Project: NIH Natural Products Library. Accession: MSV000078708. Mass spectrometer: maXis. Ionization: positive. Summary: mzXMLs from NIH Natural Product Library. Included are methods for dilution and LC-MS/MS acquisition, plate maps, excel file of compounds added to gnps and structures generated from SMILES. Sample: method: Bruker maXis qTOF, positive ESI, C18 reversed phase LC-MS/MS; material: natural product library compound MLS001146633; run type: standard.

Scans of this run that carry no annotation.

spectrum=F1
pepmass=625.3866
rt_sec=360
# Ion m/z, I
625.381, 999
408.157, 435
213.078, 387
350.973, 353
357.157, 353
194.959, 347
227.119, 347
220.938, 340
537.393, 340
288.143, 333
118.027, 306
371.163, 306
557.040, 299
156.079, 292
560.238, 292
146.024, 265
158.957, 265
582.334, 251
292.933, 245
486.118, 245
540.382, 245
623.118, 245
257.040, 238
288.910, 238
474.806, 238
162.124, 231
347.191, 231
455.937, 231

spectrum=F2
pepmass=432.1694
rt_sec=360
# Ion m/z, I
303.095, 999
288.075, 403
321.111, 316
304.098, 286
305.095, 119
331.096, 115
322.109, 112
289.082, 99
290.079, 85
256.098, 75
258.114, 74
432.167, 73
233.237, 68
356.220, 65
287.937, 61
210.951, 60
415.212, 57
159.995, 56
201.130, 56
162.025, 54
349.100, 54
154.967, 53
238.999, 52
255.951, 52
303.986, 52
227.894, 51
255.095, 51
207.069, 50

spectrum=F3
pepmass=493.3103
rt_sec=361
# Ion m/z, I
493.315, 999
111.052, 109
337.009, 107
171.065, 105
251.045, 101
357.155, 101
367.140, 99
259.124, 97
428.134, 89
370.178, 85
452.069, 85
351.152, 83
427.134, 83
365.144, 81
156.072, 77
191.003, 77
381.187, 77
367.193, 75
170.093, 73
244.121, 73
373.171, 71
420.182, 71
432.134, 71
474.702, 69
277.065, 67
325.336, 67
423.121, 67
110.949, 65

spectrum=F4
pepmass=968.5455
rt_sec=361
# Ion m/z, I
454.158, 999
455.156, 340
456.157, 163
537.391, 102
457.149, 61
538.400, 60
248.993, 45
656.956, 43
536.194, 41
415.106, 40
317.203, 37
406.229, 36
145.006, 36
163.071, 36
333.965, 35
386.169, 35
455.021, 35
545.084, 35
265.968, 34
454.014, 33
564.145, 33
328.850, 32
735.962, 32
641.086, 31
347.217, 30
390.893, 30
484.842, 30
209.992, 30

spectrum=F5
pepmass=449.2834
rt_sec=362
# Ion m/z, I
449.290, 999
401.176, 299
337.154, 272
273.009, 222
440.440, 203
428.122, 199
169.077, 188
287.984, 188
291.005, 184
405.172, 184
367.182, 172
240.993, 165
423.168, 161
210.959, 149
237.975, 149
371.999, 149
419.184, 149
383.136, 138
351.130, 134
383.160, 134
304.081, 130
147.007, 126
330.736, 126
246.934, 111
406.157, 111
435.982, 107
325.268, 103
367.109, 103

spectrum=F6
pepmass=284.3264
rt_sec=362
# Ion m/z, I
121.106, 999
183.991, 857
196.977, 767
246.003, 678

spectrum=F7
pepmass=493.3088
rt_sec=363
# Ion m/z, I
406.193, 999
429.144, 918
365.140, 897
369.099, 857
442.184, 795
127.052, 775
419.179, 775
255.002, 755
275.081, 714
490.344, 714
420.868, 693
446.156, 693
240.984, 673
291.022, 673
141.065, 653
383.179, 632
427.151, 632
358.082, 612
428.233, 571
429.222, 571
468.142, 530
401.172, 510
353.001, 490
405.159, 490
357.145, 469
129.058, 449
373.194, 449
245.098, 428

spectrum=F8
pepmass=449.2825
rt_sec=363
# Ion m/z, I
449.289, 999
223.984, 534
291.772, 524
269.988, 485
365.136, 485
405.161, 465
236.987, 445
234.982, 435
369.156, 435
203.056, 425
334.125, 425
224.830, 396
215.087, 386
247.080, 386
121.885, 376
148.076, 366
264.011, 366
230.017, 356
385.157, 346
387.162, 346
447.380, 336
420.178, 326
447.300, 317
222.981, 287
270.987, 277
367.151, 277
377.180, 277
401.151, 277

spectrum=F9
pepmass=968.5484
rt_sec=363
# Ion m/z, I
454.154, 999
455.156, 481
371.162, 233
382.700, 226
457.221, 218
456.164, 200
317.256, 189
135.006, 174
445.324, 155
369.091, 152
456.131, 144
454.774, 137
455.023, 137
538.376, 137
559.047, 137
457.143, 133
537.406, 130
452.336, 126
963.232, 126
572.348, 122
731.008, 122
733.421, 122
450.133, 118
564.845, 118
635.093, 118
357.133, 115
696.066, 115
714.779, 111

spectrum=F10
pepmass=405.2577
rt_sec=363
# Ion m/z, I
405.261, 999
297.189, 470
390.177, 460
197.066, 440
320.145, 420
234.832, 390
128.952, 320
402.871, 310
383.998, 270
215.815, 260
401.151, 240
292.133, 230
373.124, 170
267.177, 140

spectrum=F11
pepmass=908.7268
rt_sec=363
# Ion m/z, I
394.333, 999
395.341, 225
226.956, 160
500.083, 157
216.992, 142
358.149, 139
395.301, 136
591.098, 130
537.378, 123
805.271, 114
281.162, 111
731.051, 108
288.924, 105
372.164, 105
398.115, 105
554.379, 105
604.827, 105
397.309, 102
705.354, 102
385.180, 99
158.969, 96
205.822, 96
373.132, 96
537.408, 96
661.115, 92
704.113, 89
326.939, 86
439.025, 86

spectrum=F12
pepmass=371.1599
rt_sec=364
# Ion m/z, I
142.158, 999
371.159, 822
202.181, 612
100.108, 467
221.127, 379
275.127, 354
228.991, 346
106.915, 330
345.195, 330
368.418, 330
145.107, 322
117.071, 298
122.014, 298
172.014, 298
215.990, 266
161.134, 250
162.088, 250
143.164, 242
155.071, 242
283.251, 234
171.096, 185
328.723, 40

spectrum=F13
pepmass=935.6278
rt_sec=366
# Ion m/z, I
421.234, 999
422.239, 203
146.980, 165
419.185, 121
321.144, 100
322.137, 95
537.393, 89
373.125, 78
305.161, 72
421.416, 70
357.142, 69
131.939, 67
312.893, 67
420.205, 67
408.008, 63
420.501, 60
496.871, 58
780.007, 58
451.071, 57
323.140, 55
864.284, 55
197.866, 54
233.848, 54
323.304, 54
422.282, 54
459.147, 54
600.108, 54
408.169, 52

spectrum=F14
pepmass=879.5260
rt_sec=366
# Ion m/z, I
365.137, 999
366.137, 563
537.400, 230
243.096, 214
385.166, 173
385.199, 135
245.067, 130
504.365, 119
141.062, 114
488.807, 112
112.873, 107
614.099, 107
386.170, 105
322.007, 100
541.924, 100
134.979, 96
171.102, 96
738.145, 94
371.163, 91
538.398, 91
599.120, 91
797.396, 91
185.051, 89
365.087, 89
622.050, 89
774.930, 87
403.202, 84
357.153, 82

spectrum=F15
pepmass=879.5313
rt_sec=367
# Ion m/z, I
365.136, 999
537.406, 308
538.388, 230
539.381, 197
367.278, 166
470.436, 158
326.774, 144
144.009, 128
367.152, 128
366.137, 122
521.103, 122
203.051, 117
330.169, 111
367.182, 111
581.101, 108
258.050, 105
365.989, 105
366.199, 105
371.161, 105
595.020, 105
497.710, 103
676.723, 100
218.978, 94
243.944, 94
611.104, 94
301.207, 92
560.847, 92
622.840, 92

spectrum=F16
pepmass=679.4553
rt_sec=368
# Ion m/z, I
679.457, 999
371.168, 529
184.983, 483
456.180, 392
202.969, 353
430.292, 333
309.709, 327
447.158, 300
137.868, 281
642.932, 281
362.078, 268
581.144, 268
636.344, 268
653.055, 255
285.094, 242
357.153, 235
454.863, 235
677.474, 235
420.228, 222
561.398, 222
677.391, 222
527.104, 215
477.808, 209
293.182, 196
429.107, 196
636.479, 196
420.199, 189
436.823, 189

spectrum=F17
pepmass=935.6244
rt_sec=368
# Ion m/z, I
419.183, 999
420.183, 478
421.235, 466
321.137, 398
420.222, 362
218.949, 331
710.344, 306
490.146, 300
175.040, 288
530.853, 288
408.178, 282
371.168, 276
843.309, 270
422.185, 264
801.775, 264
375.455, 257
705.001, 257
222.070, 245
531.206, 245
581.912, 245
691.067, 245
330.932, 239
419.306, 239
933.521, 239
423.260, 233
483.065, 227
505.761, 227
755.151, 227

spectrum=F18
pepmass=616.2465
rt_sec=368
# Ion m/z, I
531.207, 999
282.087, 636
532.207, 379
490.122, 241
577.325, 192
329.132, 171
483.398, 168
282.028, 150
534.201, 150
327.037, 147
240.963, 144
533.226, 137
186.943, 134
361.715, 128
388.171, 128
449.147, 128
117.086, 125
384.791, 125
508.967, 125
531.307, 125
491.143, 119
409.149, 113
544.063, 113
359.836, 104
449.176, 104
242.954, 101
370.309, 101
220.936, 98

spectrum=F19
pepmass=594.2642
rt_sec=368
# Ion m/z, I
260.107, 999
450.151, 999
591.410, 959
407.137, 589
249.117, 553
266.083, 521
592.409, 462
303.112, 422
248.109, 402
451.145, 342
238.089, 330
116.985, 251
452.162, 239
148.845, 223
157.082, 223
101.016, 211
389.124, 207
239.086, 203
238.012, 199
233.075, 191
584.638, 191
288.928, 187
217.088, 183
232.973, 183
277.116, 183
287.094, 183
422.139, 179
592.358, 175

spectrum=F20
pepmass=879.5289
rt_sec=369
# Ion m/z, I
365.138, 999
366.137, 175
538.404, 175
539.438, 117
367.236, 114
697.413, 114
357.147, 112
132.097, 105
204.022, 105
339.972, 102
371.153, 102
731.344, 102
365.080, 97
231.944, 95
401.969, 95
538.493, 95
358.117, 92
404.191, 92
388.858, 90
526.862, 90
270.971, 85
403.187, 85
455.126, 85
466.929, 85
537.397, 85
704.400, 85
340.086, 83
370.286, 83

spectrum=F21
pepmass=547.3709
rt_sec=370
# Ion m/z, I
349.421, 999
212.173, 979
452.388, 897
454.859, 877
105.071, 836
480.444, 816
478.213, 775
177.092, 755
545.382, 755
453.938, 734
419.176, 714
342.911, 673
277.775, 652
307.272, 652
494.904, 652
371.168, 612
433.311, 612
352.034, 591
246.925, 571
258.178, 571
430.924, 571
489.169, 551
512.309, 551
230.996, 510
302.034, 489
357.142, 469
383.024, 469
273.289, 408

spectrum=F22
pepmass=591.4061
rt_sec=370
# Ion m/z, I
591.410, 999
378.148, 461
306.857, 444
249.103, 418
532.413, 410
266.076, 401
121.071, 393
450.147, 393
238.135, 376
250.110, 350
371.179, 333
379.740, 307
422.152, 307
588.301, 307
385.174, 299
147.994, 290
394.344, 290
358.147, 282
337.164, 273
239.097, 256
218.102, 248
309.089, 248
447.133, 248
509.789, 248
219.106, 239
451.152, 239
581.226, 239
407.137, 213

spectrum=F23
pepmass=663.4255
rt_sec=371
# Ion m/z, I
663.430, 999
371.146, 601
618.636, 477
143.010, 416
441.929, 416
357.157, 398
288.924, 345
581.149, 345
463.247, 327
467.196, 327
240.963, 300
537.366, 300
360.852, 292
647.179, 274
661.469, 256
496.264, 230
409.128, 203
647.437, 195
577.327, 168
580.454, 141
311.781, 106
610.640, 44

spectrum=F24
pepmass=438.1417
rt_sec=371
# Ion m/z, I
273.104, 999
291.116, 826
274.106, 592
230.087, 502
258.085, 428
292.118, 300
229.090, 268
259.109, 208
420.121, 193
240.922, 172
221.077, 161
275.107, 140
260.074, 137
290.082, 137
258.015, 134
302.092, 134
250.900, 131
217.077, 128
257.072, 128
283.202, 125
378.197, 125
405.107, 125
240.997, 122
303.096, 122
207.069, 119
242.079, 119
231.085, 116
259.068, 116

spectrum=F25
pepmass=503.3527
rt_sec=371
# Ion m/z, I
503.352, 999
366.100, 224
161.102, 212
379.095, 193
110.982, 189
352.115, 189
320.017, 173
140.913, 169
344.257, 165
165.016, 153
274.745, 153
415.188, 153
247.100, 150
424.236, 150
442.197, 150
373.133, 142
319.188, 138
222.070, 134
363.177, 134
371.164, 130
397.107, 130
365.168, 122
384.166, 118
284.352, 106
438.138, 106
501.344, 106
422.348, 55
435.144, 55

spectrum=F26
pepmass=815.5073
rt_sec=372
# Ion m/z, I
815.503, 999
537.394, 652
333.857, 200
399.900, 188
561.789, 184
390.181, 179
537.472, 175
691.166, 171
343.895, 167
744.877, 167
289.097, 163
539.411, 163
371.155, 159
744.442, 159
258.143, 155
213.113, 147
751.960, 139
757.368, 139
357.156, 135
217.940, 130
514.039, 130
245.099, 126
538.406, 126
578.369, 126
614.114, 126
372.218, 122
606.659, 122
652.861, 122

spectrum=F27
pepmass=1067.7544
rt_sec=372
# Ion m/z, I
553.369, 999
554.401, 696
557.087, 518
314.211, 508
219.072, 446
341.850, 392
381.304, 375
553.424, 375
204.079, 366
604.803, 366
201.777, 357
805.442, 339
244.949, 330
580.112, 330
719.324, 330
226.945, 312
552.408, 303
313.187, 294
371.155, 294
385.466, 294
553.288, 294
555.378, 294
399.845, 277
965.143, 268
482.408, 259
538.390, 259
1003.802, 259
603.213, 250

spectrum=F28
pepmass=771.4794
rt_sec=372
# Ion m/z, I
771.487, 999
371.158, 322
685.372, 259
222.907, 255
696.697, 207
656.752, 202
199.097, 197
292.899, 197
523.104, 197
220.158, 192
429.107, 187
161.006, 183
170.088, 183
421.158, 183
485.328, 183
523.258, 183
294.936, 178
767.992, 168
245.127, 163
769.427, 163
117.062, 159
409.175, 159
107.971, 154
410.066, 154
430.258, 149
288.927, 139
560.064, 125
372.164, 115

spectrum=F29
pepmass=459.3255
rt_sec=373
# Ion m/z, I
459.327, 999
400.258, 988
107.981, 559
227.062, 537
371.151, 516
194.190, 494
372.167, 419
338.198, 387
173.065, 365
305.161, 365
395.087, 333
308.116, 301
393.309, 290
337.163, 279
231.084, 269
327.195, 247
292.213, 54

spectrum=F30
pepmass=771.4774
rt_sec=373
# Ion m/z, I
771.485, 999
262.100, 119
142.938, 111
658.063, 92
507.274, 90
612.580, 86
228.974, 84
711.324, 84
762.156, 84
537.388, 82
769.691, 82
423.178, 80
152.979, 78
247.009, 78
199.099, 76
401.167, 76
600.351, 76
667.198, 76
759.417, 76
111.114, 74
764.410, 74
216.101, 72
371.163, 72
308.868, 70
372.152, 70
605.458, 70
155.076, 68
538.395, 68

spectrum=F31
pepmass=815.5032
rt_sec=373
# Ion m/z, I
537.394, 999
815.503, 758
538.402, 588
539.430, 260
310.142, 245
539.381, 204
607.394, 192
315.178, 181
216.863, 177
399.236, 177
730.438, 170
158.964, 162
305.224, 155
365.201, 155
369.209, 155
540.405, 155
469.034, 151
529.092, 147
367.746, 143
174.072, 140
538.912, 140
521.770, 136
567.317, 132
731.401, 132
371.163, 128
429.197, 128
489.260, 128
187.003, 124

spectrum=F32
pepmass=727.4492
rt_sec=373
# Ion m/z, I
496.937, 999
230.116, 865
229.106, 716
489.234, 641
666.000, 641
243.128, 611
388.331, 611
717.559, 611
371.161, 582
557.363, 567
613.669, 522
687.043, 522
408.801, 507
162.900, 492
360.152, 492
517.094, 477
601.308, 477
479.231, 462
725.433, 462
270.846, 448
655.390, 448
649.412, 433
654.092, 433
376.202, 418
639.711, 418
270.895, 403
273.104, 403
185.078, 388

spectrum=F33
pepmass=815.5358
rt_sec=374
# Ion m/z, I
537.394, 999
538.398, 439
539.396, 106
302.137, 30
301.142, 29
253.295, 26
540.385, 25
542.933, 25
483.803, 24
508.494, 24
158.969, 23
135.006, 22
271.236, 21
435.222, 21
531.746, 21
280.891, 20
534.600, 20
386.189, 19
155.068, 19
335.761, 18
357.874, 18
400.469, 18
373.155, 18
486.223, 18
537.591, 18
194.931, 17
313.174, 17
372.178, 17

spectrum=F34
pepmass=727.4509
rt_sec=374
# Ion m/z, I
641.364, 999
214.119, 880
287.147, 846
343.146, 829
245.129, 813
111.045, 779
567.160, 779
471.558, 762
226.948, 745
642.341, 745
301.158, 728
537.411, 728
627.372, 728
652.779, 728
227.155, 711
310.981, 711
584.159, 694
315.182, 677
155.064, 643
327.872, 643
375.230, 643
297.810, 626
599.352, 626
301.135, 609
619.421, 609
156.070, 593
200.103, 593
288.146, 593

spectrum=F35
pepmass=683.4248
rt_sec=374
# Ion m/z, I
683.434, 999
371.164, 135
408.167, 127
597.333, 105
409.150, 88
494.150, 83
107.966, 76
431.129, 76
162.971, 74
215.125, 74
577.779, 74
316.193, 73
271.164, 71
419.191, 71
564.391, 71
615.524, 71
336.100, 67
325.142, 66
329.655, 66
331.178, 66
435.222, 66
323.204, 62
372.160, 61
598.329, 61
680.667, 61
680.464, 59
681.477, 59
149.024, 57

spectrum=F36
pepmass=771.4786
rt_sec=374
# Ion m/z, I
771.488, 999
538.424, 331
231.047, 317
301.151, 272
371.156, 242
468.882, 242
402.144, 237
171.029, 232
581.234, 228
289.133, 218
402.890, 218
128.963, 203
269.969, 203
288.866, 193
537.403, 193
539.424, 193
495.296, 188
419.179, 183
111.047, 173
501.107, 173
706.311, 173
303.141, 168
524.993, 153
685.343, 153
215.093, 148
455.873, 143
733.819, 143
732.267, 139

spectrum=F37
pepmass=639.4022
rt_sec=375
# Ion m/z, I
639.410, 999
287.158, 351
271.160, 290
371.162, 247
337.400, 204
291.901, 200
601.410, 183
361.183, 179
216.107, 161
171.065, 158
571.515, 158
305.119, 154
331.105, 154
636.457, 150
341.879, 147
372.156, 147
553.311, 147
286.719, 140
315.931, 140
172.061, 136
204.961, 136
215.084, 136
362.195, 136
375.202, 132
315.175, 129
365.737, 129
556.095, 129
590.768, 129

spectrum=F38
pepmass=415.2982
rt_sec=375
# Ion m/z, I
415.303, 999
257.995, 483
263.135, 473
361.120, 473
346.120, 451
240.978, 419
236.990, 376
240.922, 365
357.129, 365
254.935, 354
297.279, 354
225.132, 204
301.141, 204

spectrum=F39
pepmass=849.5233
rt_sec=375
# Ion m/z, I
537.389, 999
335.207, 688
455.928, 555
227.089, 522
372.175, 522
412.883, 522
205.089, 500
243.950, 488
508.148, 488
554.182, 466
561.067, 466
374.918, 455
487.087, 455
404.894, 444
411.170, 433
538.401, 433
539.410, 422
787.523, 422
320.932, 411
360.885, 411
592.763, 411
712.051, 411
336.191, 400
431.253, 400
288.927, 389
738.096, 389
807.995, 389
277.078, 377

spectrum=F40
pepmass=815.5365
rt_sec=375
# Ion m/z, I
537.396, 999
538.401, 499
539.395, 188
301.135, 56
302.149, 31
540.392, 24
499.304, 17
537.293, 17
523.135, 17
494.934, 17
325.717, 16
273.865, 14
417.006, 14
471.157, 14
140.970, 14
212.976, 14
538.271, 13
305.140, 13
339.209, 13
343.058, 13
374.756, 13
532.802, 13
322.128, 13
358.903, 13
537.540, 13
107.088, 12
447.115, 12
470.677, 12

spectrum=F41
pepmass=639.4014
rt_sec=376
# Ion m/z, I
639.407, 999
553.295, 141
171.060, 69
567.326, 53
306.149, 45
361.222, 45
637.274, 45
141.050, 44
301.167, 44
552.127, 44
158.964, 43
252.994, 43
637.875, 43
225.149, 42
127.067, 41
200.092, 41
218.078, 41
348.167, 41
359.254, 41
201.073, 40
221.071, 40
537.397, 39
607.370, 39
199.094, 39
361.194, 39
577.182, 39
156.070, 38
283.255, 38

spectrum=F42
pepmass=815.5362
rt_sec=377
# Ion m/z, I
537.395, 999
538.398, 392
539.399, 149
540.398, 54
301.139, 35
537.268, 29
537.313, 23
539.485, 21
403.151, 21
226.948, 20
365.224, 19
413.442, 19
815.526, 19
438.513, 19
532.252, 18
366.115, 18
539.320, 17
662.959, 17
234.244, 17
343.722, 17
287.181, 17
650.910, 17
507.844, 16
533.317, 16
492.859, 16
100.088, 15
328.860, 15
368.430, 15

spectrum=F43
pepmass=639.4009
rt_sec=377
# Ion m/z, I
639.407, 999
199.098, 97
553.292, 88
371.163, 75
287.144, 69
243.119, 63
554.318, 63
128.104, 62
538.399, 56
634.692, 54
215.081, 51
188.069, 50
239.097, 50
372.179, 50
182.934, 49
227.134, 49
381.860, 49
245.136, 48
570.921, 48
631.372, 48
375.200, 47
452.823, 47
112.046, 46
171.094, 46
466.168, 46
171.058, 45
271.155, 45
156.078, 44

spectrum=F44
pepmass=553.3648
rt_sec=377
# Ion m/z, I
551.354, 999
313.182, 198
199.092, 162
109.099, 157
129.058, 135
156.078, 126
101.060, 121
467.372, 121
553.364, 121
340.842, 111
449.158, 111
127.032, 106
271.154, 104
231.102, 102
476.308, 102
415.508, 97
143.057, 94
261.090, 92
269.894, 92
465.258, 92
291.080, 85
318.861, 85
369.114, 85
111.041, 82
171.060, 82
326.824, 80
281.175, 77
267.027, 75

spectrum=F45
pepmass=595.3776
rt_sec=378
# Ion m/z, I
595.382, 999
155.070, 103
127.039, 80
509.274, 80
331.180, 57
406.727, 57
440.850, 56
171.065, 53
199.116, 52
304.161, 52
115.077, 50
228.128, 50
316.162, 49
199.091, 47
508.333, 47
111.045, 46
201.110, 44
260.167, 44
319.216, 44
528.210, 44
110.039, 43
303.138, 42
355.924, 41
371.205, 41
538.288, 41
230.098, 40
259.119, 40
320.084, 39

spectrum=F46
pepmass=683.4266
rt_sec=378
# Ion m/z, I
683.435, 999
537.391, 344
291.076, 218
469.676, 214
197.102, 195
237.012, 188
680.476, 188
146.063, 180
375.227, 168
408.166, 168
681.047, 161
400.135, 153
409.147, 153
297.056, 145
463.272, 142
645.736, 142
144.961, 138
281.195, 138
371.163, 138
558.304, 138
194.976, 134
331.928, 134
679.412, 134
183.102, 130
311.156, 130
538.387, 130
259.109, 119
608.312, 119

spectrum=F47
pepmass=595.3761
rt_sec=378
# Ion m/z, I
595.382, 999
171.062, 171
509.267, 112
510.269, 105
127.041, 84
215.093, 79
183.099, 73
259.114, 72
243.119, 64
347.161, 53
199.089, 51
303.140, 49
379.185, 48
408.829, 46
182.090, 42
523.290, 40
171.097, 37
144.035, 36
260.116, 36
470.245, 36
528.919, 36
592.398, 36
347.410, 35
163.012, 34
170.094, 33
214.125, 33
142.068, 32
310.798, 32

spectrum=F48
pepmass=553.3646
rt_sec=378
# Ion m/z, I
551.355, 999
465.237, 188
199.093, 140
553.359, 106
287.160, 102
275.131, 96
215.083, 84
288.150, 84
365.388, 84
357.340, 83
141.058, 81
155.076, 80
202.090, 78
132.988, 76
329.977, 76
371.186, 73
479.275, 71
358.154, 67
301.138, 65
271.164, 63
142.055, 62
313.171, 62
461.239, 62
111.041, 60
296.936, 60
203.070, 58
468.883, 58
507.297, 58

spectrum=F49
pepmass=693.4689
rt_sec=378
# Ion m/z, I
693.479, 999
271.105, 115
135.002, 111
450.873, 104
611.443, 104
158.964, 97
301.146, 92
572.353, 92
440.837, 90
599.357, 90
371.163, 88
122.067, 85
456.154, 85
310.942, 81
691.689, 78
416.218, 76
430.910, 76
584.213, 76
673.283, 76
679.391, 76
177.951, 74
343.142, 74
612.181, 72
691.349, 72
316.934, 69
376.902, 69
691.124, 69
305.154, 67

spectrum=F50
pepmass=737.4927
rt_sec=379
# Ion m/z, I
537.412, 999
407.819, 967
689.461, 809
225.111, 777
221.110, 761
284.882, 761
383.815, 761
459.189, 682
362.214, 666
568.066, 666
560.285, 618
223.153, 603
493.160, 587
580.141, 587
451.312, 571
659.136, 571
410.981, 555
602.216, 555
428.979, 539
461.042, 523
488.226, 507
538.394, 444
734.570, 444
262.923, 428
577.340, 428
441.828, 397
569.324, 333
338.183, 317

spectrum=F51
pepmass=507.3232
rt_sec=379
# Ion m/z, I
507.329, 999
505.341, 152
232.098, 149
226.053, 144
462.154, 133
373.778, 130
236.938, 127
249.100, 125
438.329, 122
141.048, 119
313.052, 119
472.242, 116
277.871, 114
142.062, 111
371.164, 111
393.163, 111
262.107, 108
376.160, 108
423.219, 108
301.003, 106
372.172, 106
375.165, 106
500.849, 106
155.069, 100
237.923, 97
243.121, 97
429.317, 97
289.967, 95
